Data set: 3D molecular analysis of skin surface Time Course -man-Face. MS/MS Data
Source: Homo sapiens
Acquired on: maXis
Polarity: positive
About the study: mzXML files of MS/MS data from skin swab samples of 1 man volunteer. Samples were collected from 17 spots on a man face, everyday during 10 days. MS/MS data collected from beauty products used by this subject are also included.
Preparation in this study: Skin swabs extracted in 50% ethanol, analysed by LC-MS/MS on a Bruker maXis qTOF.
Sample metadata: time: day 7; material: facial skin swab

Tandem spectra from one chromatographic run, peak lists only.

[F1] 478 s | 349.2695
m/z (Th) = 86.8839; 147.9781; 195.0728; 214.9818; 236.1117; 289.7435; 291.2055; 303.2280; 304.2201; 306.3379; 314.1765; 331.3562; 347.1886; 347.2553; 349.2695
Relative = 20; 34; 92; 58; 76; 65; 88; 52; 47; 83; 88; 29; 144; 182; 999

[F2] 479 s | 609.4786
m/z (Th) = 147.0015; 291.1782; 306.1740; 323.6626; 327.1560; 327.2278; 328.2300; 329.2275; 341.3574; 362.9237; 404.9114; 536.2663; 543.1603; 549.3471; 552.3647; 575.8698; 606.4184; 607.3903
Relative = 82; 54; 68; 88; 77; 999; 374; 73; 45; 75; 59; 59; 50; 91; 45; 102; 43; 102

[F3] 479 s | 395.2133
m/z (Th) = 107.0844; 135.0770; 180.9818; 189.0051; 214.9438; 214.9992; 266.9362; 276.8966; 288.1060; 299.2037; 301.2349; 325.1575; 327.2249; 327.2676; 328.2287; 329.2253; 356.2774; 393.2937
Relative = 149; 145; 193; 177; 181; 133; 205; 161; 197; 161; 197; 173; 999; 242; 282; 165; 133; 262

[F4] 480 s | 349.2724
m/z (Th) = 151.8330; 252.9846; 254.3191; 280.3349; 324.1101; 346.0136; 347.2590; 349.2694
Relative = 77; 48; 46; 36; 55; 68; 246; 999

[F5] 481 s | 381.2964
m/z (Th) = 123.1195; 130.0722; 225.1405; 234.1644; 240.1441; 245.1262; 256.2335; 264.2861; 282.1140; 285.1642; 305.8745; 315.2258; 316.2355; 337.9314; 338.3427; 358.1958; 367.7625; 381.2994
Relative = 50; 54; 44; 38; 34; 61; 44; 48; 38; 50; 37; 168; 75; 42; 59; 36; 51; 999

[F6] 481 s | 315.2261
m/z (Th) = 239.7495; 251.2371; 251.2686; 271.2687; 272.2630; 277.2013; 277.2974; 288.0113; 289.8992; 298.0102; 313.2245; 313.2773; 315.2284
Relative = 98; 145; 117; 145; 166; 95; 34; 52; 61; 114; 65; 120; 999

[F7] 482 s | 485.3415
m/z (Th) = 178.8061; 213.1471; 249.7220; 264.2667; 321.3036; 349.2719; 373.2254; 374.2913; 380.2757; 399.6626; 417.2924; 452.3040; 481.3705; 482.0476; 482.3579; 482.4323; 483.3754; 485.3473
Relative = 108; 160; 173; 100; 197; 88; 120; 76; 92; 128; 169; 56; 112; 48; 112; 148; 498; 999

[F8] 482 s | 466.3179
m/z (Th) = 163.1103; 177.1201; 199.0119; 327.2358; 332.2950; 348.2572; 395.2226; 395.9866; 464.1693; 466.3178
Relative = 83; 41; 42; 47; 58; 47; 33; 27; 11; 999

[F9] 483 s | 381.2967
m/z (Th) = 200.8104; 251.9572; 289.1207; 315.2284; 315.9466; 316.2297; 317.1931; 321.1400; 339.3309; 360.3012; 364.0473; 379.1708; 379.3142; 381.2985
Relative = 161; 242; 150; 315; 81; 115; 177; 127; 135; 135; 54; 77; 111; 999

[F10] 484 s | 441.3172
m/z (Th) = 158.9635; 184.8042; 226.8494; 285.2152; 291.2194; 327.2249; 371.1335; 373.2415; 382.1144; 382.6748; 382.9513; 385.2683; 386.2456; 393.3658; 397.1963; 439.1989; 439.3074; 441.3179
Relative = 186; 197; 296; 163; 122; 163; 157; 279; 163; 105; 122; 105; 209; 221; 186; 180; 168; 999

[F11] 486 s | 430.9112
m/z (Th) = 158.9598; 205.0603; 217.1937; 226.9524; 229.0006; 320.8759; 327.3038; 328.2515; 362.2304; 364.2750; 386.2492; 387.1885; 413.3705; 429.2079; 429.2986
Relative = 315; 131; 261; 999; 131; 307; 300; 330; 284; 361; 177; 215; 269; 369; 453

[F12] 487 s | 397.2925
m/z (Th) = 242.9251; 255.7210; 259.9940; 264.1278; 316.3109; 332.8252; 335.8895; 346.6585; 353.2411; 354.2403; 354.8289; 373.1950; 393.7406; 395.2301; 397.2935
Relative = 136; 50; 39; 186; 175; 93; 143; 143; 122; 115; 68; 90; 140; 136; 999

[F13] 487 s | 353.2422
m/z (Th) = 129.0709; 195.8185; 206.1619; 217.0470; 242.1316; 271.2690; 272.2204; 295.1963; 295.2784; 305.2485; 315.2327; 315.2923; 329.6701; 331.2993; 332.3062; 350.3741; 351.2091; 353.2425
Relative = 148; 141; 169; 123; 134; 137; 134; 144; 141; 151; 200; 130; 137; 183; 271; 165; 127; 999

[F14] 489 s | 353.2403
m/z (Th) = 162.8489; 167.1773; 179.1367; 221.2547; 264.9568; 296.2748; 306.2512; 313.2961; 314.2933; 315.2243; 331.2801; 331.3168; 332.3039; 351.2057; 353.2406
Relative = 272; 278; 95; 207; 183; 124; 242; 455; 248; 266; 213; 502; 284; 254; 999

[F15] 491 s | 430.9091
m/z (Th) = 158.9661; 203.1754; 216.9184; 224.1447; 226.2654; 226.8915; 226.9540; 227.9644; 362.9283; 363.2621; 386.2263; 387.1382; 387.2318; 388.2551; 428.2154; 428.4378; 429.2663; 429.2952
Relative = 173; 263; 199; 269; 301; 205; 999; 282; 211; 173; 154; 218; 327; 237; 154; 192; 269; 166

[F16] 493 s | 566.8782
m/z (Th) = 217.9157; 226.9508; 226.9810; 294.9384; 315.2851; 354.2516; 362.9298; 385.2443; 430.9273; 431.9209; 457.3510; 485.3757; 486.3911; 498.8932; 519.1218; 524.4273; 527.2478; 565.2654
Relative = 390; 523; 351; 453; 242; 265; 999; 328; 546; 289; 250; 976; 390; 250; 320; 242; 258; 304

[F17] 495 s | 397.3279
m/z (Th) = 193.1511; 261.0798; 266.9200; 267.7238; 291.0017; 295.1346; 329.2256; 333.0829; 367.3010; 369.7080; 372.3033; 372.8258; 376.2462; 388.1249; 394.0011; 397.3269
Relative = 52; 49; 13; 36; 30; 16; 46; 22; 15; 16; 9; 53; 53; 36; 35; 999

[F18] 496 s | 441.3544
m/z (Th) = 226.9480; 238.9214; 301.2142; 301.9470; 321.2645; 399.2474; 399.2809; 432.2809; 436.2252; 439.1482; 439.3335; 439.4987; 441.3561
Relative = 145; 199; 163; 131; 221; 131; 154; 68; 136; 145; 312; 68; 999

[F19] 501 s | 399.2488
m/z (Th) = 145.0920; 197.1300; 205.8822; 225.1649; 226.9479; 261.1831; 267.8057; 269.8060; 285.2858; 287.1276; 294.9437; 296.8678; 329.2410; 356.9846; 393.6541; 396.4470; 397.3175; 399.2507
Relative = 52; 64; 54; 58; 62; 55; 76; 67; 55; 110; 51; 83; 91; 72; 57; 67; 117; 999

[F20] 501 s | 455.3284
m/z (Th) = 283.1250; 285.0674; 305.0681; 317.2146; 321.3185; 387.2555; 389.2399; 389.3734; 399.2577; 414.2617; 451.1120; 452.2964; 453.5036; 455.3347
Relative = 125; 141; 105; 61; 72; 122; 105; 102; 113; 61; 64; 122; 105; 999

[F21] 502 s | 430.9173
m/z (Th) = 140.0516; 158.9642; 222.0607; 226.9513; 227.9629; 229.7514; 295.1488; 311.2870; 328.2050; 362.9333; 363.8045; 391.2648; 394.0887; 428.4541; 428.7467; 429.2166; 429.3092
Relative = 34; 151; 117; 999; 104; 77; 97; 158; 124; 144; 151; 90; 50; 101; 141; 80; 131

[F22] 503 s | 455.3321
m/z (Th) = 166.0366; 237.1529; 245.8375; 268.9859; 313.2637; 347.1851; 353.2525; 385.2448; 397.4143; 399.2535; 409.0683; 420.2132; 453.2448; 455.3331
Relative = 352; 232; 168; 192; 136; 184; 256; 288; 288; 320; 272; 376; 168; 999

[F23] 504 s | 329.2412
m/z (Th) = 142.1746; 159.1139; 247.1779; 263.1260; 285.2787; 286.2795; 287.2723; 287.2959; 291.1919; 291.8886; 294.0655; 326.1165; 327.1165; 327.2785; 329.2447
Relative = 86; 69; 63; 101; 84; 104; 88; 88; 78; 110; 24; 43; 114; 67; 999

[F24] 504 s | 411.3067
m/z (Th) = 137.9115; 211.1499; 228.2753; 269.2077; 299.1178; 301.1452; 302.2169; 324.3183; 344.8746; 386.2843; 409.2371; 409.3217; 409.3740; 411.3057
Relative = 20; 121; 95; 108; 131; 105; 197; 105; 118; 105; 200; 131; 102; 999

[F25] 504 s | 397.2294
m/z (Th) = 162.9732; 184.1660; 268.2908; 274.7086; 285.7462; 329.2410; 329.7604; 330.2439; 331.2548; 331.9905; 332.6872; 363.8496; 395.1873; 395.3073
Relative = 192; 285; 132; 165; 148; 999; 143; 401; 274; 99; 82; 220; 143; 192

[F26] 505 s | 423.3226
m/z (Th) = 127.0035; 137.1297; 154.0212; 187.0048; 216.9210; 218.2009; 359.1988; 361.2083; 382.2346; 385.2054; 395.2309; 400.2348; 408.3599; 421.2131; 421.2662; 421.3092; 421.3561; 423.3223
Relative = 151; 169; 238; 169; 143; 147; 147; 147; 190; 112; 121; 169; 156; 182; 169; 130; 251; 999

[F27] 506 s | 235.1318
m/z (Th) = 125.0596; 135.0516; 222.0634; 235.1326
Relative = 351; 296; 210; 999

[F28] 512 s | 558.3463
m/z (Th) = 407.8728; 437.1897; 450.9207; 489.4958; 491.2340; 492.2121; 501.3281; 511.4274; 524.3038; 524.3564; 524.8669; 524.9785; 525.3624; 539.4647; 542.8816; 544.4548; 555.3705; 556.4038
Relative = 122; 130; 171; 150; 199; 183; 146; 187; 134; 999; 288; 207; 386; 150; 126; 142; 779; 130

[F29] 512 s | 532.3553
m/z (Th) = 226.9441; 341.1666; 393.3105; 402.2896; 430.9169; 465.2040; 493.4636; 495.3311; 503.3008; 516.3510; 528.1447; 529.3877; 530.3562; 532.3534
Relative = 199; 152; 114; 178; 152; 178; 148; 123; 157; 123; 80; 254; 89; 999

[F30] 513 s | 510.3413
m/z (Th) = 170.9582; 186.9832; 188.0979; 226.9513; 311.2169; 315.1548; 347.2408; 347.2705; 377.3032; 378.1988; 381.3327; 416.7931; 441.2952; 465.2512; 507.4081; 508.3087; 508.5295; 510.3437
Relative = 125; 112; 155; 105; 184; 122; 115; 102; 115; 105; 108; 128; 118; 108; 155; 204; 115; 999
